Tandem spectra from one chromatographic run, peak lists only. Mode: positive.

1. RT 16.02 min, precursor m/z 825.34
95.18:4 109.21:3 125.22:3 126.07:2 141.27:4 148.08:2 155.26:21 156.26:3 173.54:11 173.55:11 194.09:2 197.14:2 205.40:3 223.43:17 251.45:10 269.48:3 313.58:48 314.59:17 325.56:29 326.56:7 539.82:3 540.83:4 564.03:100 565.03:72 825.34:4

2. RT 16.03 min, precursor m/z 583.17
173.55:3 281.57:40 282.56:100 283.56:22 299.60:47 300.61:12 538.07:75 539.07:46

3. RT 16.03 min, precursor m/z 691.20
81.15:3 95.18:3 173.54:9 173.55:2 216.41:9 217.41:2 266.55:16 267.55:4 284.58:18 285.58:3 464.91:7 465.91:3 482.94:100 483.94:38 500.96:57 501.97:25

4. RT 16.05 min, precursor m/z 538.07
281.57:35 282.56:100 283.56:20 299.60:36 300.61:9 538.07:38

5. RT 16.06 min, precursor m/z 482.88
89.15:58 130.22:5 133.22:49 134.22:2 173.54:8 173.55:3 177.29:16 195.32:5 239.39:5 283.46:100 284.46:14 357.50:3 465.84:6 482.88:5

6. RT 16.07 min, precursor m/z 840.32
93.37:2 93.37:2 93.48:2 93.48:2 123.24:1 173.53:1 173.54:8 173.56:2 271.25:6 289.28:2 301.51:4 313.58:14 314.59:10 315.59:1 329.35:8 330.36:1 339.63:9 340.63:6 481.79:2 539.82:3 540.83:2 578.09:5 579.06:3 579.10:10 580.10:2 583.83:49 584.84:20 840.33:100

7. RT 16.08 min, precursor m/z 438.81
89.15:48 130.22:2 133.22:41 134.22:2 151.25:4 177.29:8 195.32:4 239.39:100 240.39:7 357.50:95 398.57:4 421.77:6

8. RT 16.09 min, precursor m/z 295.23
59.11:4 60.59:4 60.82:4 61.32:4 61.53:5 66.32:4 68.03:4 76.79:4 91.07:100 146.34:4 150.54:4 159.12:30 170.57:5 173.54:12 173.55:16 211.37:4 246.76:5 256.13:4

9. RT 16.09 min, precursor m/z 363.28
82.94:3 87.54:3 89.15:17 91.07:100 133.22:7 146.84:3 146.85:4 146.86:5 146.87:3 146.93:3 151.25:9 159.12:47 161.78:3 173.54:5 195.32:15 227.18:22 337.55:3 351.62:3 363.44:3

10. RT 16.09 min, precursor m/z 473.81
69.46:4 70.86:4 89.15:7 152.86:4 166.89:5 173.54:25 173.55:6 241.56:4 248.14:4 325.42:4 457.33:4 473.78:7 473.81:100

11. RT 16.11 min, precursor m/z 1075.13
113.96:3 124.77:3 126.70:3 134.69:3 173.54:20 173.55:46 184.80:3 212.30:4 250.71:4 250.73:4 281.57:38 282.56:100 283.56:34 286.82:4 299.36:8 299.60:41 300.61:16 356.42:5 359.48:4 538.07:59 539.07:45 542.49:4 583.83:6 602.74:4 840.33:9 880.36:6 881.36:7 882.38:11

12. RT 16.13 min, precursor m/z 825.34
111.99:3 122.10:3 123.24:8 135.25:5 155.26:13 156.26:5 173.54:38 173.55:8 209.85:4 217.41:5 223.43:6 251.45:10 271.49:8 309.55:14 313.58:100 314.59:17 320.66:4 325.56:15 326.56:5 327.58:22 343.30:5 518.08:5 539.82:15 548.02:6 564.03:33 565.03:72 566.04:60 674.86:5

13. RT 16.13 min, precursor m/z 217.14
59.27:2 59.30:2 61.15:2 63.88:2 66.08:2 68.36:2 77.90:2 80.68:2 81.03:53 91.07:12 91.40:2 107.65:2 114.48:2 117.85:2 120.18:2 131.18:2 136.63:2 144.03:2 146.85:2 146.87:2 150.25:2 173.54:2 173.55:4 217.32:100

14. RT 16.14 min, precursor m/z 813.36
95.18:5 109.21:3 173.55:6 239.47:9 257.50:3 313.58:100 314.59:26 331.61:2 465.71:5 539.82:16 540.83:5 552.05:39 553.05:25 588.05:9

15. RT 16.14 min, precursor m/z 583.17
281.57:41 282.56:100 283.56:20 299.60:46 300.61:10 538.07:74 539.07:40

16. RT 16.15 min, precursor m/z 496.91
89.15:72 90.15:2 133.22:52 134.22:3 173.54:16 177.29:17 195.32:4 197.39:3 239.39:6 283.46:100 284.46:15 357.50:6 415.52:2 479.87:5 496.91:5

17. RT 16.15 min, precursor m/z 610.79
91.15:15 114.19:7 149.19:11 167.22:8 221.30:21 239.33:23 240.33:4 281.33:9 281.57:9 282.56:28 285.29:29 286.29:5 299.36:26 299.60:13 300.36:6 309.63:9 310.62:22 327.66:9 345.32:4 355.42:100 356.42:33 371.47:4 373.45:6 415.45:7 419.41:10 538.07:9 566.13:43 610.79:21

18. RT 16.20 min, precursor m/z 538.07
173.54:2 281.57:34 282.56:100 283.56:21 299.60:37 300.61:8 538.07:34

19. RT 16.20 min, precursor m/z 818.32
173.54:11 249.25:2 313.58:4 335.59:2 353.62:19 354.62:4 579.86:13 580.86:4 592.03:2 592.08:100 593.09:69 818.32:41

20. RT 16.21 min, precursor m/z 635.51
91.07:26 130.12:2 159.12:39 173.54:21 173.72:2 227.18:100 295.23:7 363.29:24 431.34:12 490.31:2

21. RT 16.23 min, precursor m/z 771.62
91.07:11 93.55:3 100.64:3 104.29:3 126.94:3 127.61:3 155.44:4 158.69:3 159.12:25 165.48:4 173.54:64 179.70:4 182.45:3 183.27:5 184.25:4 198.85:4 207.77:4 227.18:100 227.63:4 295.23:5 316.73:4 327.46:5 346.15:5 363.29:27 431.34:23 435.25:5 499.40:7 522.44:5

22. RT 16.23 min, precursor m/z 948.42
129.92:6 131.16:6 131.34:6 131.84:6 133.01:7 133.77:7 146.83:7 146.85:8 146.85:9 146.86:8 173.52:8 173.54:42 173.56:9 193.37:7 268.23:8 280.04:9 339.03:9 345.46:10 415.41:9 438.21:9 469.63:8 486.54:9 573.69:8 583.83:25 584.84:11 838.14:9 880.36:49 881.36:100

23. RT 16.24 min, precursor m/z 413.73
73.67:4 79.68:4 80.49:4 86.88:3 89.15:4 91.07:14 92.82:3 96.85:4 130.12:4 133.22:4 156.81:4 173.54:44 173.55:9 194.71:4 209.07:4 216.52:3 268.45:4 283.57:4 308.60:6 359.96:5 413.67:5 413.70:19 413.73:100

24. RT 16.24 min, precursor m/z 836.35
95.18:5 109.21:5 121.22:3 123.24:3 146.85:2 173.54:3 183.32:5 191.19:3 239.47:5 245.47:7 251.49:4 255.95:2 263.50:13 313.58:100 314.59:5 319.58:2 337.61:35 353.62:5 354.62:2 465.71:3 539.82:17 563.85:9 576.07:42 592.09:8 593.09:11 791.88:2

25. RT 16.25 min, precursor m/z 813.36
95.18:4 109.21:3 123.24:2 173.54:4 191.19:2 239.47:8 257.50:4 313.58:100 314.59:27 331.61:2 465.71:5 539.82:15 540.83:7 552.05:42 553.06:27 588.05:7

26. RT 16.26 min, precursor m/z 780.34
85.11:1 86.70:1 86.71:2 86.82:1 97.12:1 173.54:1 173.55:2 227.18:1 313.58:2 497.80:17 497.84:1 498.81:5 523.84:8 524.85:3 780.34:100

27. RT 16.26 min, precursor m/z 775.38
85.19:2 95.18:6 97.20:2 109.21:3 121.22:2 123.24:2 173.55:2 239.47:3 313.58:100 314.59:22 339.63:76 340.63:20 578.09:72 579.10:38

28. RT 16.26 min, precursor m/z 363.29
89.15:6 91.07:100 133.22:3 146.85:2 151.25:3 159.12:46 173.54:2 195.32:5 227.18:24

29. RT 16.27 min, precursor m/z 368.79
101.16:1 173.54:3 324.65:30 368.79:100

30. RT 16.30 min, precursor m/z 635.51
91.07:23 159.12:35 173.54:6 200.19:2 227.18:100 228.18:3 295.23:5 363.29:21 431.34:11

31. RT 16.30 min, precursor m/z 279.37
149.17:1 173.54:2 201.25:14 219.27:35 279.37:100 279.49:1

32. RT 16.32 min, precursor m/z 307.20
61.95:2 63.04:35 79.09:2 81.62:2 86.08:7 91.07:27 108.74:2 114.63:2 130.12:100 146.84:2 146.85:3 146.86:3 173.54:5 198.17:9 234.90:2 266.23:3 307.46:4 307.49:5 307.53:3

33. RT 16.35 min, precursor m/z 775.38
95.18:5 97.20:3 109.21:3 121.22:2 135.25:2 173.54:3 239.47:3 265.52:3 313.58:100 314.59:22 339.63:75 340.63:19 578.09:70 579.10:36

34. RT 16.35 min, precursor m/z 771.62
91.07:12 118.96:2 130.68:2 134.61:2 153.30:2 159.12:31 173.54:10 173.55:10 173.56:3 182.07:2 197.65:2 212.46:3 227.18:100 228.18:4 293.08:3 295.23:5 319.66:3 363.29:30 407.08:3 431.34:22 499.40:4 512.88:3 635.52:4 654.05:3 693.78:3

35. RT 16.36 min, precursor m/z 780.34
86.70:1 86.71:2 86.82:1 173.54:2 227.18:1 313.58:1 497.80:17 498.81:5 523.84:7 524.85:2 780.34:100

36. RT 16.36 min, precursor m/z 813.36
95.18:4 109.21:3 173.54:2 173.55:2 191.19:3 239.47:9 240.48:3 257.50:3 313.58:100 314.59:26 331.61:2 465.71:4 539.82:15 540.83:7 552.05:40 553.06:29 588.05:6

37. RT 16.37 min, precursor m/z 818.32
173.54:4 217.14:3 249.25:4 313.58:2 353.62:17 354.62:4 579.86:15 580.86:5 592.08:100 593.09:68 818.32:47

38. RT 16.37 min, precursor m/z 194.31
58.12:25 107.16:11 135.18:100 135.18:2 173.54:4 173.54:9 176.25:3 194.31:89

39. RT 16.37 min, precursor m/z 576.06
88.92:4 89.15:6 91.07:4 109.72:3 114.61:4 133.22:5 134.25:4 146.85:5 146.86:4 151.16:4 152.85:3 173.54:5 173.55:5 183.95:3 195.32:9 199.26:3 217.68:3 219.14:3 227.18:4 250.25:4 283.97:4 399.57:6 447.97:3 575.86:7 575.98:46 576.06:100 576.11:7

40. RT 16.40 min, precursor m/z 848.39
173.09:2 173.54:26 227.18:8 245.40:2 245.65:2 268.36:2 271.09:3 305.01:2 326.62:2 361.31:2 497.80:15 498.80:6 523.84:7 524.85:3 725.20:3 780.34:75 781.34:100 803.34:3

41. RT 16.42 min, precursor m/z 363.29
89.15:4 91.07:100 133.22:3 159.12:49 173.54:3 195.32:4 227.18:23

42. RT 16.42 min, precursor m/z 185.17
57.99:6 59.00:10 61.60:4 61.99:10 76.02:4 94.88:3 98.29:3 99.06:25 100.07:23 103.06:15 109.76:4 116.08:4 117.09:66 118.10:100 120.09:3 121.08:44 122.09:13 140.13:44 141.14:45 142.12:6 144.10:6 144.12:33 145.13:4 146.84:4 146.85:4 146.85:4 162.13:11 173.55:6

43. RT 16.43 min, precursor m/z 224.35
57.00:8 58.12:11 59.12:16 60.14:6 73.01:11 79.13:19 91.14:11 93.16:56 110.17:5 114.08:99 121.18:21 132.11:32 138.10:7 142.10:29 151.15:6 155.14:100 156.13:29 160.13:32 165.22:34 166.29:20 173.54:26 178.13:18 179.17:52 183.17:74 201.17:41 224.21:9 224.35:85 224.40:10

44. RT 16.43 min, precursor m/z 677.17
90.65:3 91.07:3 95.66:3 97.71:3 101.22:3 141.18:3 146.85:5 163.26:3 173.54:13 173.56:3 216.41:10 254.54:4 266.55:18 284.58:22 309.67:3 446.29:3 464.91:11 482.94:100 483.94:40 493.98:3 500.96:59 501.97:21 677.20:12

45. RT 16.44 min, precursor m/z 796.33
115.82:5 121.50:5 127.90:5 128.06:5 128.62:5 139.25:6 144.71:6 148.26:6 150.51:6 153.08:6 157.44:6 173.54:16 173.54:88 176.07:7 184.78:8 195.04:8 196.52:6 214.11:8 229.57:7 253.13:16 305.22:7 321.18:14 330.02:9 389.24:8 460.07:9 594.24:8 709.84:9 796.33:100

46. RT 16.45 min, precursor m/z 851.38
94.70:8 94.70:7 97.64:4 103.60:5 112.98:5 120.47:4 123.07:5 139.83:5 159.12:9 161.59:5 173.54:43 182.61:7 196.51:6 227.18:19 248.20:7 271.25:10 277.49:24 278.50:10 307.20:12 313.58:45 329.35:12 351.60:17 414.59:7 565.03:9 583.83:100 590.07:45 591.07:35 595.81:26

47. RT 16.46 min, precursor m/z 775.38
95.18:5 97.20:2 109.21:3 121.22:2 135.25:2 173.55:3 239.47:3 265.52:3 313.58:100 314.59:21 339.63:78 340.63:21 578.09:69 579.10:36

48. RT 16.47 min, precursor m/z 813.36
95.18:4 109.21:3 173.54:4 239.47:7 257.50:4 313.58:100 314.59:27 465.71:5 539.82:15 540.83:6 552.05:43 553.05:27 588.05:4

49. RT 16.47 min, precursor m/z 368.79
91.07:1 146.86:1 324.65:20 368.79:100

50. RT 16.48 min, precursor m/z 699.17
94.24:5 105.11:10 155.42:5 173.54:55 173.55:8 375.25:5 522.97:27 523.98:17 549.61:6 631.29:5 699.18:100 699.23:7

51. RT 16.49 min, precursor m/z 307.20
63.04:40 79.97:3 91.07:92 107.09:3 109.86:3 130.12:100 144.75:2 159.12:4 171.18:3 173.54:9 182.40:3 185.07:3 198.17:13 209.41:3 228.97:3 239.14:6 269.59:3 307.46:6 307.49:4

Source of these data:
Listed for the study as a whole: Synechococcus, environmental samples
Mass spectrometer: Orbitrap ID-X
Preparation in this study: Solid-phase extraction (PPL) of marine DOM and algal extracts; LC-MS/MS on Orbitrap ID-X, positive mode, data-dependent MS2.
This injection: extract: PPL solid-phase extraction; method: Orbitrap ID-X, positive mode, MS2
Data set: DOM Interlab-LCMS 2021 - lab13
Tags: DOM, Interlab study
